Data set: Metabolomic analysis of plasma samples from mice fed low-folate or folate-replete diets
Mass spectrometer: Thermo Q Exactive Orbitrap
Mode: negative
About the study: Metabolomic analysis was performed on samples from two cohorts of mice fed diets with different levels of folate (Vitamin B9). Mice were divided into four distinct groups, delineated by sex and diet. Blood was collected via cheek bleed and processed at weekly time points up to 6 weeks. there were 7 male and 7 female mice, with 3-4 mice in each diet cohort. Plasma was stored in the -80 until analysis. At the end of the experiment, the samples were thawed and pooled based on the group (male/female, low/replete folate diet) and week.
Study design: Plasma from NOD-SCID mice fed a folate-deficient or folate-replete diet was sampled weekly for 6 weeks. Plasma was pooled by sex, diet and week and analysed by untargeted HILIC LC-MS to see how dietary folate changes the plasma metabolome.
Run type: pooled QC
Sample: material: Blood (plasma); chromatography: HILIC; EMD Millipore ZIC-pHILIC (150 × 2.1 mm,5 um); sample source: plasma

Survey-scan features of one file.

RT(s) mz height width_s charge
117 407.221 3.6e5 18 -
117 149.010 2.8e5 7 -
117 325.239 2.8e5 8 -
117 904.574 2.1e5 14 -
117 209.095 2.0e5 5 -
117 339.689 2.0e5 16 -
117 149.134 1.9e5 7 -
117 551.319 1.4e5 9 -
117 503.301 1.3e5 16 -
117 271.192 1.0e5 6 -
117 942.592 8.3e4 12 -
118 329.234 4.2e5 12 -
118 578.312 4.0e5 21 1
118 483.253 3.9e5 23 -
118 330.266 2.8e5 16 -
118 512.269 2.7e5 13 -
118 490.295 2.1e5 21 -
118 349.003 1.8e5 9 -
118 528.295 1.7e5 16 -
118 932.604 1.4e5 16 -
118 612.392 1.3e5 15 -
118 262.145 1.3e5 7 -
118 125.001 1.3e5 23 -
118 79.957 1.2e5 6 -
118 631.346 1.2e5 13 -
118 369.157 1.2e5 8 -
118 313.258 1.2e5 7 -
118 191.108 1.2e5 10 -
118 155.072 8.9e4 18 -
119 221.082 4.7e5 7 -
119 222.114 4.7e5 8 -
119 495.330 3.8e5 25 -
119 224.130 3.4e5 12 -
119 328.250 3.3e5 14 -
119 162.116 2.5e5 7 -
119 121.102 2.3e5 7 -
119 431.220 2.2e5 16 -
119 177.093 2.0e5 10 -
119 542.347 1.5e5 6 -
119 323.224 1.4e5 12 -
119 504.309 1.2e5 10 -
119 212.130 1.1e5 5 -
119 538.316 7.6e4 8 -
120 203.129 2.0e5 10 -
120 316.042 1.5e5 7 -
120 333.208 1.5e5 12 -
120 568.328 1.2e5 17 -
120 156.116 1.2e5 9 -
120 861.555 1.1e5 12 -
121 256.192 2.3e5 8 -
121 231.161 1.5e5 13 -
121 147.118 1.4e5 8 -
121 214.182 1.4e5 7 -
121 109.041 8.1e4 216 -
123 375.186 4.6e5 10 1
123 298.203 8.1e4 7 -
124 187.089 3.1e5 10 -
124 333.008 2.5e5 8 -
124 381.205 1.6e5 25 -
124 425.232 1.5e5 12 -
124 321.193 1.4e5 8 -
124 160.066 1.1e5 6 -
124 158.119 1.1e5 14 -
124 214.145 1.0e5 7 -
124 792.545 9.7e4 6 -
124 700.505 7.7e4 7 -
125 213.093 4.0e5 8 -
125 583.258 3.3e5 12 1
125 345.208 3.2e5 15 -
125 343.214 2.3e5 12 -
125 187.098 2.0e5 13 -
125 125.900 1.8e5 12 -
125 344.245 1.2e5 12 -
125 379.141 1.2e5 14 -
125 243.174 1.0e5 9 -
125 347.154 1.0e5 12 -
125 299.224 9.5e4 9 -
125 363.219 9.5e4 9 -
125 738.514 8.9e4 6 -
125 125.097 7.3e4 17 -
125 302.234 6.9e4 8 -
125 723.500 6.1e4 5 -
126 405.266 4.1e5 10 1
126 154.100 2.8e5 7 -
126 225.150 1.8e5 9 -
126 369.214 1.1e5 6 -
126 233.155 1.1e5 203 -
126 385.235 1.0e5 7 -
127 305.144 3.4e5 7 -
127 297.208 2.7e5 8 -
127 415.199 2.3e5 7 -
127 148.100 1.7e5 7 -
127 896.602 1.1e5 17 -
128 295.192 3.9e5 9 1
128 173.119 3.0e5 8 -
128 238.109 2.5e5 128 -
128 358.170 2.3e5 7 -
128 169.087 1.8e5 13 -
128 307.192 1.5e5 14 -
128 279.136 1.1e5 5 -
128 361.203 8.9e4 13 -
129 249.150 4.4e5 9 2
129 186.114 4.3e5 8 -
129 319.123 3.5e5 8 -
129 142.100 3.3e5 6 -
129 246.114 2.7e5 6 -
129 295.156 2.3e5 7 -
129 499.308 2.0e5 8 -
129 281.161 2.0e5 5 -
129 245.140 1.8e5 7 -
129 268.156 1.6e5 5 -
129 344.209 1.6e5 8 -
129 210.114 1.4e5 7 -
129 229.145 1.2e5 17 -
129 329.198 1.1e5 6 -
129 337.040 1.1e5 6 -
129 211.098 9.3e4 19 -
129 135.009 9.2e4 8 -
129 263.202 7.3e4 9 -
129 873.676 6.7e4 14 -
129 235.122 6.1e4 23 -
131 265.120 4.5e5 5 -
131 175.098 3.6e5 6 -
131 244.156 3.6e5 6 -
131 263.150 3.5e5 5 -
131 145.087 3.2e5 5 -
131 249.186 3.1e5 6 -
131 127.077 3.0e5 6 -
131 271.192 2.9e5 6 -
131 297.171 2.5e5 6 -
131 240.125 2.4e5 6 -
131 205.109 2.3e5 5 -
131 241.085 2.3e5 5 -
131 188.039 2.1e5 6 -
131 380.258 2.0e5 8 -
131 273.171 1.9e5 7 -
131 216.124 1.9e5 5 -
131 365.234 1.8e5 7 -
131 246.992 1.8e5 10 -
131 376.227 1.6e5 7 -
131 145.077 1.5e5 7 -
131 196.098 1.4e5 6 -
131 219.124 1.4e5 5 -
131 325.203 1.3e5 17 -
131 201.114 1.3e5 17 -
131 359.209 1.2e5 17 -
131 199.098 1.2e5 21 -
131 271.156 1.1e5 10 -
131 331.192 1.1e5 12 -
131 213.114 1.0e5 5 -
131 285.171 1.0e5 8 -
131 323.188 9.9e4 9 -
131 227.093 9.7e4 13 -
131 371.220 9.4e4 6 -
131 139.077 9.2e4 6 -
131 197.119 8.9e4 9 -
131 301.121 8.8e4 5 -
131 305.176 8.6e4 8 -
131 341.198 7.8e4 16 -
131 357.193 7.6e4 7 -
131 227.087 7.5e4 7 -
131 239.093 6.5e4 10 -
132 256.156 4.6e5 6 -
132 298.167 4.4e5 5 -
132 321.139 4.4e5 14 -
132 293.107 3.9e5 5 -
132 258.172 3.6e5 9 -
132 315.182 3.5e5 6 -
132 243.124 3.5e5 5 -
132 212.130 3.4e5 7 -
132 163.077 2.5e5 7 -
132 183.103 2.4e5 25 -
132 207.013 2.3e5 13 -
132 149.061 2.1e5 5 -
132 526.351 2.0e5 5 -
132 189.114 2.0e5 7 -
132 99.009 2.0e5 5 -
132 134.085 1.7e5 5 -
132 491.339 1.7e5 6 -
132 228.125 1.7e5 13 -
132 311.187 1.6e5 7 -
132 230.140 1.5e5 51 -
132 428.113 1.5e5 5 -
132 299.187 1.5e5 14 -
132 246.099 1.5e5 5 -
132 337.134 1.3e5 8 -
132 195.176 1.3e5 6 -
132 227.129 1.3e5 8 -
132 225.114 1.2e5 16 -
132 244.120 1.2e5 5 -
132 289.130 1.2e5 8 -
132 258.135 1.2e5 5 -
132 184.098 1.2e5 12 -
132 171.067 1.2e5 13 -
132 185.082 1.1e5 46 -
132 154.088 1.1e5 15 -
132 246.208 1.0e5 9 -
132 347.136 1.0e5 3 -
132 387.204 9.7e4 7 -
132 215.093 9.6e4 11 -
132 313.203 9.1e4 7 -
132 217.109 8.0e4 10 -
132 223.109 7.4e4 8 -
132 909.469 7.3e4 11 2
132 201.077 7.1e4 19 -
133 236.093 4.2e5 7 -
133 429.178 3.5e5 6 1
133 202.109 2.3e5 15 -
133 277.112 2.3e5 6 -
133 400.199 1.7e5 6 -
133 163.041 1.4e5 14 -
133 512.335 1.3e5 6 -
133 213.077 9.3e4 22 -
134 243.161 3.2e5 11 -
134 321.148 3.1e5 11 -
134 261.135 1.7e5 9 -
134 125.900 1.6e5 21 -
134 164.072 9.8e4 16 -
134 157.051 9.0e4 221 -
135 295.131 4.7e5 13 1
135 216.071 4.8e4 28 -
136 182.046 2.4e5 14 -
136 226.019 6.4e4 9 -
136 351.159 5.6e4 6 -
136 105.056 5.4e4 16 -
136 138.056 5.3e4 13 -
136 883.541 5.1e4 33 -
136 215.002 4.9e4 9 -
138 242.050 1.7e5 13 -
138 116.929 1.4e5 70 -
138 893.580 3.5e4 25 -
139 474.148 4.8e4 8 -
139 193.109 4.7e4 9 -
139 858.528 4.4e4 41 1
139 208.066 4.4e4 13 -
139 197.050 3.9e4 15 -
139 197.082 3.7e4 37 -
140 194.906 2.1e5 13 -
140 390.054 9.9e4 9 -
140 239.998 8.4e4 11 -
140 195.906 3.8e4 5 -
140 219.172 3.6e4 12 -
141 203.002 1.5e5 11 -
141 146.025 1.2e5 14 -
141 232.024 9.8e4 14 -
141 236.049 4.0e4 37 -
141 766.545 3.6e4 39 -
142 213.964 2.7e5 11 -
142 201.133 5.4e4 40 -
144 79.957 1.3e5 26 -
144 224.023 8.7e4 30 -
144 792.545 3.9e4 18 -
144 185.130 3.8e4 16 -
146 172.983 2.3e5 7 -
146 173.002 8.1e4 13 -
146 173.051 7.9e4 9 -
146 172.930 7.1e4 8 -
146 172.981 6.7e4 11 -
146 112.986 5.6e4 9 -
146 81.046 4.6e4 192 -
146 723.499 3.5e4 21 -
147 93.035 3.7e5 14 -
147 149.001 1.7e5 13 -
147 130.088 1.1e5 32 -
147 143.072 9.6e4 90 -
147 177.093 3.6e4 101 -
148 173.991 2.7e5 12 -
148 248.974 8.5e4 207 -
148 469.130 4.4e4 7 -
148 221.183 3.6e4 16 -
149 295.229 5.0e4 38 -
149 128.072 4.3e4 35 -
151 137.025 3.1e5 12 -
151 136.017 7.6e4 11 -
151 188.003 7.4e4 12 -
151 269.046 4.2e4 18 -
152 125.900 1.4e5 7 -
152 227.998 1.2e5 13 -
153 92.022 6.7e4 19 -
153 92.984 6.6e4 28 -
153 147.045 4.6e4 26 -
153 167.083 4.1e4 19 -
153 149.010 3.7e4 89 -
154 171.013 2.6e5 14 -
154 74.991 1.2e5 20 -
154 167.002 4.2e4 8 -
154 277.076 4.1e4 27 -
154 116.072 3.5e4 23 -
155 165.056 3.2e5 20 -
155 187.062 1.0e5 28 -
155 253.051 7.4e4 15 -
155 180.034 6.7e4 15 -
158 242.177 3.7e5 9 1
158 230.997 1.7e5 9 -
158 514.285 1.4e5 12 1
158 212.003 5.7e4 8 -
158 93.001 3.8e4 28 -
159 321.045 4.7e4 13 -
159 245.104 4.2e4 38 -
159 159.086 4.1e4 27 -
159 302.027 3.9e4 8 -
160 202.018 1.7e5 9 -
160 112.041 1.2e5 34 -
160 167.837 5.7e4 19 -
160 169.834 5.4e4 24 -
160 125.061 5.1e4 37 -
161 74.025 9.2e4 32 -
162 156.031 4.2e5 33 -
162 213.044 9.2e4 15 -
162 203.083 4.2e4 21 -
164 98.025 1.5e5 20 -
164 181.992 1.0e5 10 -
164 248.006 9.5e4 11 -
164 148.041 5.8e4 13 -
164 402.103 3.5e4 20 -
165 366.033 1.6e5 21 1
165 861.556 3.7e4 68 -
166 272.884 5.8e4 40 -
167 173.987 2.5e5 10 -
167 143.035 2.0e5 37 -
167 376.038 8.0e4 24 -
167 220.066 5.6e4 26 -
168 203.076 8.1e4 34 -
168 273.066 3.8e4 19 -
170 241.120 6.3e4 45 -
170 183.078 4.8e4 18 -
170 298.167 4.5e4 27 -
171 194.050 6.4e4 19 -
171 226.018 5.7e4 12 -
172 98.956 1.1e5 7 -
174 109.030 1.5e5 11 -
174 178.966 6.1e4 8 -
174 204.982 4.1e4 11 -
174 189.986 3.6e4 7 -
175 233.104 6.5e4 41 -
175 91.055 3.7e4 12 -
177 215.998 6.5e4 11 -
177 491.339 4.6e4 15 -
177 341.125 4.4e4 25 -
178 279.996 4.0e5 11 1
178 249.089 9.7e4 24 -
178 133.087 6.7e4 24 -
178 167.035 6.5e4 10 -
178 214.085 4.8e4 13 -
179 398.102 2.2e5 33 1
179 156.067 1.3e5 27 -
179 241.083 8.2e4 14 -
179 400.199 4.4e4 11 -
179 224.093 3.5e4 44 -
180 216.125 4.0e5 31 1
180 98.949 1.4e5 7 -
180 337.040 1.2e5 20 1
180 429.178 1.0e5 14 -
180 134.061 8.6e4 18 -
180 100.946 4.0e4 7 -
181 121.041 2.2e5 11 -
181 188.093 1.1e5 26 -
181 183.034 6.8e4 17 -
181 352.017 5.3e4 19 -
181 328.123 3.7e4 24 -
183 238.969 1.5e5 10 -
183 400.099 7.4e4 31 -
183 275.096 5.7e4 18 -
183 275.104 4.1e4 17 -
183 342.114 3.8e4 29 -
183 200.093 3.7e4 33 -
183 294.136 3.7e4 38 -
184 139.007 3.7e5 86 -
184 188.036 2.6e5 14 1
184 428.113 2.0e5 39 1
184 244.029 1.7e5 11 -
184 201.114 1.4e5 29 -
184 214.109 9.4e4 35 -
184 249.008 5.7e4 11 -
185 144.046 1.9e5 20 -
185 246.135 9.8e4 26 1
185 149.028 5.4e4 16 -
185 198.069 4.1e4 16 -
185 189.077 4.0e4 40 -
186 192.982 1.1e5 10 -
186 319.141 4.8e4 26 -
186 364.021 3.7e4 18 -
187 417.120 2.3e5 23 1
187 138.020 1.9e5 17 -
187 156.997 5.2e4 10 -
187 247.119 3.5e4 38 -
189 125.097 9.1e4 29 -
189 162.903 6.0e4 7 -
189 367.162 4.1e4 36 -
190 246.008 3.5e4 8 -
191 321.148 1.6e5 23 1
191 263.060 1.6e5 18 1
191 265.120 3.6e4 26 -
192 151.052 2.1e5 12 -
192 156.046 5.5e4 14 -
192 124.041 5.3e4 17 -
192 186.107 4.9e4 12 -
192 99.045 4.2e4 102 -
193 218.046 1.2e5 13 -
193 419.059 6.8e4 19 -
